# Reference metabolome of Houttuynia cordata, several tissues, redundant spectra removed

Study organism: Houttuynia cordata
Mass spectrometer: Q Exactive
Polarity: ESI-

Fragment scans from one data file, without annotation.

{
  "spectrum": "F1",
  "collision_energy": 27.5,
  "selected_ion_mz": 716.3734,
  "peaks": [[61.9883, 100]]
}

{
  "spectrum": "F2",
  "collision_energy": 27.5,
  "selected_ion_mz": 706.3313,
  "peaks": [[61.9883, 100]]
}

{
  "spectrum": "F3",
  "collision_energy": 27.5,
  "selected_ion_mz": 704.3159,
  "peaks": [[61.9884, 100]]
}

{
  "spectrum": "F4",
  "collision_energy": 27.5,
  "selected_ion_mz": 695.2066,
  "peaks": [[85.0296, 5], [93.0350, 3], [133.0299, 3], [134.0378, 5], [135.0455, 51], [161.0245, 5], [179.0353, 51], [191.0563, 100], [192.0601, 5], [353.0878, 82], [354.0912, 9]]
}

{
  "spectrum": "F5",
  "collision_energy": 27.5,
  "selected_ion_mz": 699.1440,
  "peaks": [[59.0139, 3], [60.9931, 17], [88.9882, 85], [151.0039, 6], [161.0821, 4], [191.0563, 5], [271.0246, 26], [299.0198, 49], [300.0257, 10], [301.0354, 45], [302.0393, 4], [447.0921, 5], [462.0802, 15], [463.0851, 7], [609.1477, 100], [610.1511, 19]]
}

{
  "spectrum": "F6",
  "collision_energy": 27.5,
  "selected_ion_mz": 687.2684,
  "peaks": [[65.0033, 7], [83.0140, 4], [107.0142, 11], [124.0168, 16], [125.0247, 9], [151.0040, 45], [152.0118, 73], [161.0249, 7], [162.0323, 3], [163.0402, 5], [169.0146, 4], [178.9988, 58], [189.0199, 4], [191.0350, 6], [271.0250, 5], [285.0406, 4], [296.0330, 4], [297.0406, 8], [299.0207, 6], [300.0279, 4], [314.0432, 15], [325.0345, 5], [343.0466, 5], [371.1870, 6], [497.2180, 9], [505.0988, 50], [506.1022, 8], [659.2722, 100], [660.2758, 23], [687.2668, 12]]
}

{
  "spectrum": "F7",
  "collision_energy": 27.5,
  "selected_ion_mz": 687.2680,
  "peaks": [[65.0033, 6], [69.9945, 3], [83.0138, 4], [107.0141, 11], [124.0168, 13], [125.0248, 7], [151.0039, 44], [152.0118, 67], [153.0151, 3], [161.0249, 6], [162.0324, 3], [163.0402, 6], [169.0141, 4], [178.9988, 54], [189.0189, 4], [191.0351, 6], [271.0244, 5], [285.0403, 4], [296.0324, 4], [297.0403, 8], [299.0203, 7], [300.0272, 5], [314.0434, 13], [325.0349, 5], [343.0452, 5], [345.2071, 4], [371.1871, 6], [497.2184, 11], [505.0988, 43], [506.1039, 5], [659.2721, 100], [660.2753, 21], [687.2678, 17]]
}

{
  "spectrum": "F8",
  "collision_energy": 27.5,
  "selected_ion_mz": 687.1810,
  "peaks": [[67.0190, 4], [71.0138, 3], [85.0297, 4], [93.0348, 28], [108.0220, 3], [109.0299, 4], [111.0454, 5], [135.0455, 47], [137.0247, 4], [155.0354, 4], [173.0457, 100], [174.0490, 4], [179.0351, 4], [191.0564, 60], [192.0599, 3], [341.0876, 4], [353.0876, 7], [371.0985, 86], [372.1020, 9]]
}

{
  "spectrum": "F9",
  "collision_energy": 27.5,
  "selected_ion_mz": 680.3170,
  "peaks": [[61.9883, 100], [191.0566, 4]]
}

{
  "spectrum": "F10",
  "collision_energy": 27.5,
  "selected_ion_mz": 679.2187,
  "peaks": [[63.0241, 4], [65.0032, 7], [83.0140, 5], [107.0140, 13], [125.0247, 7], [151.0040, 47], [152.0119, 10], [153.0196, 5], [161.0248, 7], [162.0324, 7], [169.0145, 11], [178.9988, 52], [191.0562, 3], [281.0448, 4], [296.0322, 6], [297.0406, 4], [315.1600, 6], [316.1678, 7], [317.1760, 3], [324.0275, 23], [325.0343, 11], [345.1708, 8], [451.1758, 9], [479.1717, 15], [497.1820, 7], [517.2094, 4], [643.2408, 100], [644.2441, 21]]
}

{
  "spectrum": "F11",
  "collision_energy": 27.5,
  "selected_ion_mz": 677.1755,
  "peaks": [[93.0347, 3], [119.0505, 24], [133.0299, 6], [163.0403, 46], [164.0438, 4], [177.0195, 100], [178.0229, 5], [191.0564, 16], [337.0931, 19], [338.0964, 3], [339.0721, 43], [340.0757, 4]]
}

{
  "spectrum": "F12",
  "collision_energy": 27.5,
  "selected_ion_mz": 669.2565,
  "peaks": [[65.0032, 2], [78.9592, 3], [107.0142, 5], [151.0039, 9], [152.9959, 3], [178.9989, 5], [322.0490, 4], [348.0279, 16], [349.0320, 4], [361.0369, 5], [362.0421, 2], [479.2068, 4], [489.1920, 70], [490.1955, 13], [506.1954, 9], [507.2023, 10], [669.2559, 100]]
}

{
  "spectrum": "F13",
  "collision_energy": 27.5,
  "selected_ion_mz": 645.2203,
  "peaks": [[65.0033, 6], [83.0140, 4], [107.0141, 9], [125.0247, 5], [151.0039, 28], [169.0145, 7], [178.9987, 12], [255.0296, 4], [271.0246, 5], [299.0202, 3], [300.0271, 5], [310.0124, 4], [311.0198, 7], [313.1445, 4], [322.0488, 3], [324.0276, 4], [327.0146, 56], [328.0180, 6], [331.1550, 5], [339.1240, 3], [352.0227, 6], [353.0292, 3], [355.1550, 5], [379.1560, 4], [397.1661, 9], [421.1651, 4], [437.1600, 5], [465.1554, 100], [466.1590, 16], [645.2200, 37]]
}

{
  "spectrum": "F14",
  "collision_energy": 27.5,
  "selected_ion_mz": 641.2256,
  "peaks": [[63.0239, 3], [65.0033, 7], [83.0140, 5], [107.0141, 10], [124.0169, 10], [125.0252, 3], [151.0039, 59], [152.0118, 39], [153.0198, 6], [169.0146, 8], [178.9988, 31], [211.1346, 4], [297.1497, 9], [319.0257, 3], [347.0184, 4], [348.0276, 51], [349.0322, 6], [361.0350, 2], [461.1608, 81], [462.1641, 12], [478.1635, 8], [479.1703, 5], [489.2126, 3], [641.2253, 100]]
}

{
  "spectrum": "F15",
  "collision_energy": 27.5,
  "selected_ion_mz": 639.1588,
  "peaks": [[108.0219, 6], [109.0300, 3], [123.0454, 4], [152.0118, 9], [161.0247, 10], [191.0564, 7], [267.0294, 4], [268.0374, 7], [282.0170, 5], [295.0248, 24], [296.0323, 27], [297.0379, 5], [315.0724, 7], [323.0195, 6], [447.0722, 100], [448.0757, 16], [477.1037, 7], [639.1578, 13]]
}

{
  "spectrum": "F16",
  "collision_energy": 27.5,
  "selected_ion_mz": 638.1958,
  "peaks": [[61.9883, 100], [447.0724, 8]]
}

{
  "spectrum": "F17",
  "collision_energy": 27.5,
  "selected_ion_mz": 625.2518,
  "peaks": [[59.0138, 100], [179.0350, 5], [194.0588, 5], [209.0822, 9]]
}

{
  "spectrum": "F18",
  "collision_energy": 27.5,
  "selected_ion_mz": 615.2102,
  "peaks": [[65.0032, 6], [83.0139, 4], [107.0141, 9], [124.0159, 4], [125.0248, 7], [151.0039, 35], [152.0118, 15], [169.0146, 7], [178.9987, 21], [227.0336, 3], [255.0288, 5], [256.0347, 4], [271.0247, 5], [299.0215, 4], [300.0273, 8], [310.0116, 5], [311.0199, 8], [313.1433, 5], [324.0257, 4], [327.0147, 69], [328.0182, 7], [331.1559, 5], [352.0226, 4], [355.1549, 5], [379.1558, 4], [397.1654, 10], [421.1674, 5], [437.1588, 5], [465.1554, 100], [466.1591, 17], [469.1855, 6], [615.2095, 51]]
}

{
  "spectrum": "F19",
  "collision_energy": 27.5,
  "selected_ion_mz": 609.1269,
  "peaks": [[107.0156, 6], [109.0312, 8], [151.0040, 26], [152.0119, 6], [178.9988, 19], [239.0348, 3], [271.0249, 4], [281.0455, 9], [300.0281, 6], [301.0357, 18], [311.0203, 15], [353.0303, 8], [354.0366, 3], [463.0671, 100], [464.0706, 15]]
}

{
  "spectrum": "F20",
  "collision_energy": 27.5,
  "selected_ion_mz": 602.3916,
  "peaks": [[61.9883, 100]]
}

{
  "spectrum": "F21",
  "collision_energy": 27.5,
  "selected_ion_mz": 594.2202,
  "peaks": [[61.9883, 35], [67.0190, 5], [71.0140, 4], [93.0347, 29], [111.0454, 5], [137.0249, 4], [155.0351, 5], [172.0529, 4], [173.0457, 100], [174.0494, 4], [191.0566, 7], [313.1812, 10], [357.1711, 11], [531.2238, 22], [532.2275, 4]]
}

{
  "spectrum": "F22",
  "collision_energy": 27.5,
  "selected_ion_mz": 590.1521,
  "peaks": [[61.9883, 100]]
}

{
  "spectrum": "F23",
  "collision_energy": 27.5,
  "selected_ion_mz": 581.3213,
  "peaks": [[61.9883, 100]]
}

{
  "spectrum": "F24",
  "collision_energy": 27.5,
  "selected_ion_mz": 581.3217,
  "peaks": [[61.9883, 100]]
}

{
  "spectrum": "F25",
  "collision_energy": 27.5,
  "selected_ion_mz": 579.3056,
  "peaks": [[61.9883, 100]]
}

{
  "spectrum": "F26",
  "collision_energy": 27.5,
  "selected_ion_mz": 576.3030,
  "peaks": [[61.9883, 100]]
}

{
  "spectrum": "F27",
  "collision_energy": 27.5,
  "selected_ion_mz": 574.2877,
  "peaks": [[61.9883, 100]]
}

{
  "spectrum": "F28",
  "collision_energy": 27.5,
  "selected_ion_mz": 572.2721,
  "peaks": [[61.9884, 100]]
}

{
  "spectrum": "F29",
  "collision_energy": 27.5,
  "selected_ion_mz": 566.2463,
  "peaks": [[61.9883, 100]]
}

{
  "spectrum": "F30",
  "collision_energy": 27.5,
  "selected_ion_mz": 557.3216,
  "peaks": [[61.9883, 100]]
}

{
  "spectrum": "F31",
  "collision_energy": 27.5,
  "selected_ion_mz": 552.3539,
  "peaks": [[61.9883, 100]]
}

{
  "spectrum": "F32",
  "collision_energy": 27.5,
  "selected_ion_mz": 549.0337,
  "peaks": [[99.9260, 10], [116.9288, 100], [117.0196, 5], [117.9288, 6]]
}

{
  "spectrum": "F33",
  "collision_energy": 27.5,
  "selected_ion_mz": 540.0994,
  "peaks": [[59.0138, 4], [61.9883, 23], [165.0195, 8], [243.0295, 3], [271.0248, 32], [272.0282, 4], [299.0198, 59], [300.0249, 10], [314.0433, 71], [315.0503, 38], [477.1040, 100], [478.1076, 16]]
}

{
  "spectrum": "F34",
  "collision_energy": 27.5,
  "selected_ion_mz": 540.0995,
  "peaks": [[61.9883, 21], [136.9884, 4], [271.0249, 4], [299.0204, 7], [300.0275, 40], [301.0317, 5], [314.0433, 9], [315.0510, 100], [316.0541, 11], [477.1041, 67], [478.1067, 9]]
}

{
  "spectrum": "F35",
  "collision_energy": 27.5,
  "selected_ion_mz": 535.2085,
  "peaks": [[61.9884, 100], [247.0639, 14], [275.0584, 8], [303.0540, 8], [429.1950, 8], [457.1899, 6], [472.2128, 26], [473.2162, 4]]
}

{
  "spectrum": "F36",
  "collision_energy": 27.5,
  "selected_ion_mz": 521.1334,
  "peaks": [[99.9259, 8], [116.9288, 100], [117.9290, 6]]
}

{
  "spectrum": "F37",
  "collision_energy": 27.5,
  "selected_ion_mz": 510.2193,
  "peaks": [[61.9883, 100], [135.0454, 9], [173.0456, 4], [179.0350, 9], [191.0562, 13], [255.0299, 4], [271.0247, 7], [300.0276, 14], [301.0352, 11], [353.0880, 7], [447.0934, 24], [448.0963, 4]]
}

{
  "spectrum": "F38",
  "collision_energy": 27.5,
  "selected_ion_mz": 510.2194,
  "peaks": [[61.9883, 100], [271.0248, 5], [300.0277, 10], [301.0350, 7], [447.0936, 16]]
}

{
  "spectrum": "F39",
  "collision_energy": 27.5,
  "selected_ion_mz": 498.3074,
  "peaks": [[61.9883, 100]]
}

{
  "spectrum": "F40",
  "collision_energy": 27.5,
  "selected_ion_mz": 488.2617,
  "peaks": [[61.9883, 100]]
}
